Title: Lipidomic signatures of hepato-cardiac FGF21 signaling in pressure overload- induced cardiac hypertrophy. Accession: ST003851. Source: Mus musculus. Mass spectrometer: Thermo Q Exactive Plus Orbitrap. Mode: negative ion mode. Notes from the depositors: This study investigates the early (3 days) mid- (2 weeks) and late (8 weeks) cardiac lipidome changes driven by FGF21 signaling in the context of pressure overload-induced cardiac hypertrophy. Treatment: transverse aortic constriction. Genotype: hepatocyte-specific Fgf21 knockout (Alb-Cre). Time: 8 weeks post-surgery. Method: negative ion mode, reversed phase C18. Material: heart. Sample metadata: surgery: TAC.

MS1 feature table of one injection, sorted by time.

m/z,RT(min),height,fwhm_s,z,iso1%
241.871,14.74,7.5e4,4,-,-
723.499,14.74,7.5e4,34,-,-
417.001,14.74,6.0e4,4,-,-
214.851,14.75,3.0e5,10,-,-
211.849,14.75,2.7e5,10,-,-
212.845,14.75,1.6e5,9,-,-
213.846,14.75,1.2e5,9,-,-
216.848,14.75,1.2e5,9,-,-
1419.935,14.75,1.1e5,5,-,-
582.531,14.75,6.0e4,13,-,-
220.109,14.75,5.9e4,14,-,-
211.846,14.77,1.5e5,9,-,-
194.988,14.78,7.4e4,102,-,-
277.011,14.78,6.4e4,41,-,-
269.002,14.78,5.9e4,51,-,-
1469.950,14.79,2.1e5,5,1,108
497.025,14.79,9.2e4,84,-,-
573.038,14.79,7.9e4,13,-,-
609.039,14.79,7.9e4,160,-,-
381.020,14.79,7.8e4,22,-,-
517.031,14.79,7.2e4,165,-,-
593.044,14.79,7.2e4,32,-,-
535.022,14.79,7.2e4,22,-,-
175.087,14.79,6.6e4,36,-,-
549.038,14.79,6.6e4,49,-,-
449.007,14.79,6.5e4,37,-,-
689.064,14.79,6.4e4,10,-,-
631.042,14.79,6.1e4,6,-,-
485.025,14.79,6.0e4,24,-,-
353.005,14.79,5.9e4,17,-,-
451.003,14.79,5.9e4,51,-,-
587.016,14.79,5.9e4,16,-,-
708.652,14.80,3.8e5,4,1,49
283.001,14.80,1.0e5,236,-,-
303.008,14.80,6.9e4,32,-,-
599.035,14.80,6.3e4,78,-,-
701.046,14.80,6.2e4,13,-,-
433.049,14.80,6.1e4,10,-,-
230.987,14.82,7.3e4,10,-,-
691.043,14.82,6.0e4,50,-,-
747.480,14.83,3.8e5,5,2,96
431.017,14.83,7.0e4,24,-,-
746.615,14.84,2.1e5,5,-,-
509.044,14.84,8.6e4,9,-,-
445.032,14.84,7.2e4,23,-,-
643.041,14.84,6.9e4,120,-,-
335.014,14.84,6.6e4,15,-,-
293.180,14.85,1.4e5,44,-,-
513.019,14.85,8.3e4,64,-,-
657.057,14.85,7.0e4,139,-,-
621.039,14.85,6.2e4,136,-,-
696.653,14.85,6.0e4,3,-,-
545.026,14.86,9.5e4,18,-,-
1032.802,14.86,8.5e4,5,-,-
537.039,14.86,6.6e4,32,-,-
417.018,14.86,6.4e4,66,-,-
301.012,14.86,6.4e4,109,-,-
421.012,14.86,6.1e4,24,-,-
411.095,14.86,6.1e4,9,-,-
515.052,14.86,6.0e4,12,-,-
224.995,14.87,7.0e4,122,-,-
295.001,14.87,6.0e4,87,-,-
230.987,14.89,8.0e4,21,-,-
859.589,14.90,2.0e5,13,1,57
839.620,14.90,6.6e4,12,-,-
238.932,14.90,6.0e4,12,-,-
179.856,14.91,1.7e5,7,-,-
843.594,14.91,9.5e4,14,-,-
401.043,14.91,7.0e4,24,-,-
213.846,14.91,6.8e4,6,-,-
245.895,14.92,2.6e5,5,-,-
240.825,14.92,1.9e5,8,-,-
161.912,14.92,7.6e4,7,-,-
210.848,14.94,3.2e5,7,-,-
176.858,14.94,2.7e5,7,-,-
1040.808,14.94,1.0e5,5,1,58
244.897,14.94,9.7e4,6,-,-
182.987,14.94,6.8e4,93,-,-
209.880,14.94,6.5e4,6,-,-
1395.935,14.95,1.4e5,4,1,69
152.885,14.95,7.8e4,29,-,-
527.035,14.98,8.5e4,6,-,-
729.616,15.01,3.8e5,8,-,-
725.642,15.01,2.5e5,9,1,59
1470.951,15.01,2.2e5,7,-,-
473.283,15.01,2.1e5,10,-,-
709.647,15.01,8.8e4,8,1,57
1311.946,15.01,7.6e4,3,-,-
1027.868,15.02,9.7e4,7,1,53
176.858,15.04,6.8e4,2,-,-
474.286,15.04,6.7e4,8,-,-
1469.948,15.05,2.7e5,7,-,-
722.668,15.05,1.1e5,4,1,53
693.039,15.05,5.9e4,32,-,-
178.858,15.06,1.9e5,3,-,-
539.035,15.06,7.3e4,71,-,-
367.004,15.07,7.4e4,91,-,-
401.043,15.07,7.1e4,9,-,-
617.026,15.07,6.9e4,49,-,-
569.025,15.07,6.0e4,60,-,-
176.858,15.08,1.1e5,3,-,-
399.010,15.08,8.0e4,59,-,-
736.488,15.09,6.8e4,4,2,95
317.007,15.09,6.5e4,54,-,-
411.009,15.10,6.0e4,4,-,-
625.051,15.11,7.3e4,232,-,-
477.038,15.11,6.9e4,56,-,-
229.009,15.13,9.1e4,48,-,-
1435.967,15.14,9.3e4,6,1,75
501.037,15.14,7.5e4,97,-,-
481.013,15.14,6.9e4,104,-,-
245.004,15.14,6.1e4,21,-,-
214.993,15.16,1.1e5,22,-,-
547.059,15.16,6.8e4,113,-,-
230.988,15.16,6.7e4,16,-,-
331.023,15.16,6.4e4,8,-,-
541.051,15.16,6.3e4,80,-,-
555.030,15.16,5.9e4,16,-,-
839.620,15.16,5.9e4,19,-,-
433.012,15.17,9.8e4,93,-,-
619.042,15.17,6.6e4,22,-,-
358.996,15.17,6.5e4,6,-,-
150.888,15.18,2.1e5,20,-,-
212.997,15.18,8.4e4,10,-,-
194.988,15.18,7.9e4,45,-,-
537.018,15.18,6.0e4,40,-,-
214.851,15.20,2.6e5,8,-,-
859.589,15.20,1.8e5,19,-,-
242.823,15.20,1.5e5,8,-,-
289.012,15.20,6.8e4,29,-,-
176.858,15.21,3.5e5,8,-,-
158.892,15.21,2.7e5,17,-,-
205.877,15.21,1.6e5,8,-,-
190.858,15.21,1.0e5,4,-,-
197.807,15.21,8.7e4,4,-,-
247.892,15.21,8.0e4,4,-,-
843.594,15.21,7.9e4,18,-,-
171.884,15.21,7.1e4,4,-,-
675.048,15.21,6.7e4,22,-,-
417.037,15.21,6.5e4,28,-,-
571.041,15.21,6.2e4,29,-,-
332.856,15.21,5.9e4,11,-,-
244.897,15.23,2.6e5,5,-,-
245.824,15.23,1.5e5,8,-,-
198.903,15.23,1.1e5,4,-,-
217.878,15.23,1.0e5,4,-,-
742.633,15.23,9.1e4,22,-,-
338.858,15.23,7.5e4,151,-,-
238.932,15.23,6.4e4,8,-,-
525.056,15.23,5.9e4,35,-,-
206.878,15.24,9.8e4,9,-,-
421.012,15.24,6.3e4,18,-,-
170.832,15.24,6.2e4,4,-,-
697.051,15.24,6.1e4,5,-,-
437.023,15.25,1.1e5,46,-,-
507.029,15.25,6.5e4,62,-,-
1423.966,15.26,1.9e5,7,1,99
391.003,15.26,6.6e4,44,-,-
591.048,15.26,6.1e4,86,-,-
397.228,15.26,6.1e4,56,-,-
381.233,15.26,6.0e4,48,-,-
659.036,15.26,5.9e4,23,-,-
589.032,15.28,6.3e4,40,-,-
1471.964,15.29,1.6e5,9,1,74
176.997,15.29,6.3e4,34,-,-
445.012,15.29,5.9e4,36,-,-
724.488,15.30,1.2e5,8,2,100
397.031,15.30,7.9e4,39,-,-
445.032,15.30,7.3e4,43,-,-
230.988,15.32,6.5e4,5,-,-
645.058,15.32,6.0e4,13,-,-
247.000,15.33,1.3e5,58,-,-
212.997,15.33,1.0e5,7,-,-
219.005,15.33,9.4e4,22,-,-
236.995,15.33,8.6e4,90,-,-
413.026,15.33,8.1e4,30,-,-
399.027,15.33,8.1e4,41,-,-
367.021,15.33,7.8e4,49,-,-
479.034,15.33,7.7e4,363,-,-
485.025,15.33,7.6e4,27,-,-
519.027,15.33,7.5e4,87,-,-
381.020,15.33,7.3e4,67,-,-
603.048,15.33,7.1e4,67,-,-
577.032,15.33,7.1e4,103,-,-
557.026,15.33,6.5e4,56,-,-
629.025,15.33,6.4e4,80,-,-
435.028,15.33,6.2e4,63,-,-
607.060,15.33,6.2e4,68,-,-
573.021,15.33,6.1e4,34,-,-
635.055,15.33,6.1e4,32,-,-
505.033,15.33,5.9e4,7,-,-
651.029,15.33,5.9e4,16,-,-
459.048,15.33,5.9e4,6,-,-
417.018,15.34,8.1e4,64,-,-
575.053,15.34,7.0e4,123,-,-
319.003,15.34,6.8e4,65,-,-
601.052,15.34,6.1e4,11,-,-
751.043,15.34,5.9e4,8,-,-
529.031,15.35,8.3e4,45,-,-
264.991,15.35,6.8e4,264,-,-
152.885,15.36,9.7e4,18,-,-
641.045,15.36,7.7e4,92,-,-
515.015,15.36,6.6e4,129,-,-
262.995,15.37,8.2e4,312,-,-
595.023,15.37,6.6e4,59,-,-
563.054,15.37,6.2e4,10,-,-
158.892,15.39,2.2e5,7,-,-
235.145,15.39,9.8e4,111,-,-
487.021,15.39,9.4e4,118,-,-
169.007,15.39,6.4e4,77,-,-
173.071,15.42,5.9e4,10,-,-
199.850,15.44,1.2e5,10,-,-
862.686,15.44,1.1e5,4,-,-
610.562,15.44,6.9e4,9,-,-
582.530,15.46,6.1e4,7,-,-
166.050,15.46,6.0e4,18,-,-
353.216,15.48,6.1e4,26,-,-
499.041,15.49,6.3e4,6,-,-
158.892,15.51,2.8e5,18,-,-
240.825,15.51,2.0e5,81,-,-
336.856,15.51,1.9e5,65,-,-
221.878,15.51,1.0e5,12,-,-
164.888,15.51,1.0e5,6,-,-
161.888,15.51,7.9e4,9,-,-
245.004,15.51,7.2e4,63,-,-
533.043,15.51,6.8e4,123,-,-
583.040,15.51,6.7e4,47,-,-
334.856,15.52,1.4e5,76,-,-
199.850,15.52,1.3e5,8,-,-
238.932,15.52,7.3e4,24,-,-
248.996,15.52,6.3e4,12,-,-
429.037,15.53,8.1e4,47,-,-
369.036,15.54,8.9e4,37,-,-
315.008,15.54,7.8e4,347,-,-
673.483,15.54,6.2e4,35,-,-
413.006,15.54,5.9e4,40,-,-
220.873,15.55,6.0e4,9,-,-
298.996,15.55,5.9e4,12,-,-
451.003,15.55,5.9e4,34,-,-
467.034,15.57,6.5e4,18,-,-
401.043,15.57,6.3e4,26,-,-
1473.980,15.57,6.2e4,5,-,-
269.002,15.57,6.2e4,12,-,-
1425.983,15.58,1.0e5,7,1,77
579.028,15.58,9.0e4,178,-,-
581.044,15.58,7.0e4,57,-,-
565.049,15.58,6.6e4,114,-,-
605.044,15.58,6.5e4,12,-,-
539.035,15.58,5.9e4,7,-,-
633.038,15.60,6.6e4,23,-,-
597.056,15.60,6.2e4,120,-,-
279.006,15.60,6.1e4,42,-,-
483.046,15.61,6.1e4,35,-,-
1478.013,15.62,2.4e5,7,1,100
289.012,15.62,6.9e4,26,-,-
230.988,15.63,7.1e4,10,-,-
505.012,15.63,6.1e4,74,-,-
423.008,15.65,7.3e4,126,-,-
515.015,15.65,6.9e4,79,-,-
212.997,15.66,8.3e4,39,-,-
443.016,15.66,5.9e4,11,-,-
643.041,15.68,7.5e4,29,-,-
382.132,15.69,7.6e4,6,-,-
675.048,15.69,6.9e4,177,-,-
189.861,15.69,6.9e4,14,-,-
212.910,15.69,6.4e4,26,-,-
230.988,15.69,6.1e4,9,-,-
172.831,15.69,6.0e4,14,-,-
567.029,15.71,6.1e4,71,-,-
233.870,15.72,6.0e4,9,-,-
224.826,15.74,6.7e4,4,-,-
176.071,15.75,1.4e5,17,-,-
158.892,15.80,2.8e5,8,-,-
172.889,15.80,7.4e4,204,-,-
235.931,15.80,7.1e4,31,-,-
453.019,15.83,6.2e4,21,-,-
293.180,15.84,1.4e5,38,-,-
230.931,15.85,9.0e4,31,-,-
223.108,15.89,7.4e4,98,-,-
571.042,15.90,6.2e4,51,-,-
158.892,15.91,2.2e5,5,-,-
218.877,15.91,1.3e5,81,-,-
321.018,15.91,7.0e4,271,-,-
563.017,15.91,6.4e4,38,-,-
449.024,15.94,7.1e4,56,-,-
693.039,15.94,6.2e4,18,-,-
531.027,15.95,5.9e4,12,-,-
224.995,15.97,8.2e4,58,-,-
220.984,15.97,7.5e4,373,-,-
627.029,15.97,6.5e4,102,-,-
367.021,15.97,6.4e4,30,-,-
187.097,15.97,6.1e4,119,-,-
431.016,15.98,6.4e4,51,-,-
330.858,15.99,1.1e5,78,-,-
207.113,15.99,8.4e4,76,-,-
230.988,15.99,6.7e4,9,-,-
263.772,15.99,6.2e4,8,-,-
176.858,16.00,3.9e5,54,-,-
219.875,16.00,3.7e5,8,-,-
246.824,16.00,3.5e5,83,-,-
205.877,16.00,3.4e5,13,-,-
201.879,16.00,3.3e5,10,-,-
186.113,16.00,3.3e5,95,-,-
195.854,16.00,3.0e5,11,-,-
163.839,16.00,2.6e5,7,-,-
165.836,16.00,2.5e5,7,-,-
173.881,16.00,2.2e5,8,-,-
206.878,16.00,2.1e5,11,-,-
203.877,16.00,1.9e5,14,-,-
172.829,16.00,1.8e5,11,-,-
248.826,16.00,1.6e5,37,-,-
218.875,16.00,1.6e5,7,-,-
242.823,16.00,1.4e5,79,-,-
153.867,16.00,1.4e5,8,-,-
333.857,16.00,1.3e5,64,-,-
199.848,16.00,1.3e5,8,-,-
201.858,16.00,1.2e5,19,-,-
197.906,16.00,1.0e5,10,-,-
189.861,16.00,1.0e5,10,-,-
167.833,16.00,9.6e4,6,-,-
335.857,16.00,9.5e4,8,-,-
234.820,16.00,7.9e4,14,-,-
237.868,16.00,7.8e4,14,-,-
155.864,16.00,7.8e4,8,-,-
174.828,16.00,7.2e4,18,-,-
201.847,16.00,6.6e4,14,-,-
204.878,16.03,3.6e5,14,-,-
180.855,16.03,2.9e5,19,-,-
178.855,16.03,1.9e5,15,-,-
242.906,16.03,1.7e5,56,-,-
249.892,16.03,1.4e5,13,-,-
194.853,16.03,9.4e4,6,-,-
185.910,16.03,9.3e4,8,-,-
382.132,16.03,9.1e4,15,-,-
247.899,16.03,8.5e4,12,-,-
152.885,16.03,7.5e4,25,-,-
236.869,16.03,7.1e4,14,-,-
483.009,16.04,6.9e4,216,-,-
617.026,16.04,5.9e4,14,-,-
597.056,16.04,5.9e4,28,-,-
433.049,16.05,6.0e4,8,-,-
976.835,16.07,9.1e4,3,-,-
623.055,16.07,6.5e4,29,-,-
335.014,16.07,6.1e4,22,-,-
597.019,16.07,6.0e4,126,-,-
169.007,16.07,5.9e4,57,-,-
158.892,16.08,1.8e5,8,-,-
347.014,16.08,6.2e4,21,-,-
207.077,16.09,6.7e4,57,-,-
230.988,16.10,6.9e4,5,-,-
220.109,16.11,6.7e4,105,-,-
610.562,16.11,6.6e4,36,-,-
258.110,16.11,6.1e4,24,-,-
477.018,16.11,6.1e4,17,-,-
215.082,16.11,5.9e4,43,-,-
238.932,16.12,6.3e4,15,-,-
230.988,16.14,6.4e4,4,-,-
158.892,16.15,2.7e5,4,-,-
233.930,16.15,1.2e5,15,-,-
200.939,16.16,2.7e5,16,-,-
222.999,16.18,7.7e4,90,-,-
198.864,16.18,6.1e4,9,-,-
709.648,16.21,7.4e4,35,-,-
212.910,16.21,6.0e4,27,-,-
235.109,16.22,1.5e5,22,-,-
231.114,16.22,6.4e4,5,-,-
582.531,16.22,6.2e4,4,-,-
189.066,16.22,6.1e4,34,-,-
265.156,16.22,6.0e4,14,-,-
236.930,16.25,1.7e5,15,-,-
217.098,16.25,5.9e4,60,-,-
405.017,16.26,1.1e5,62,-,-
595.023,16.26,7.0e4,137,-,-
341.004,16.30,1.1e5,48,-,-
214.098,16.30,1.1e5,39,-,-
365.005,16.30,7.4e4,25,-,-
268.986,16.30,6.8e4,362,-,-
174.827,16.30,6.6e4,10,-,-
284.997,16.30,6.5e4,16,-,-
303.007,16.30,6.4e4,18,-,-
557.026,16.30,6.1e4,21,-,-
417.018,16.30,5.9e4,27,-,-
175.087,16.31,7.3e4,74,-,-
395.016,16.31,6.6e4,29,-,-
389.006,16.31,6.4e4,225,-,-
179.856,16.33,3.8e5,7,-,-
214.851,16.33,3.8e5,8,-,-
211.849,16.33,3.5e5,10,-,-
165.836,16.33,3.4e5,6,-,-
195.854,16.33,3.4e5,9,-,-
161.912,16.33,3.4e5,6,-,-
163.839,16.33,3.3e5,5,-,-
168.835,16.33,3.2e5,8,-,-
214.846,16.33,3.1e5,8,-,-
208.849,16.33,2.7e5,8,-,-
172.829,16.33,2.7e5,8,-,-
243.953,16.33,2.6e5,5,-,-
244.823,16.33,2.5e5,152,-,-
199.850,16.33,2.5e5,25,-,-
209.880,16.33,1.9e5,8,-,-
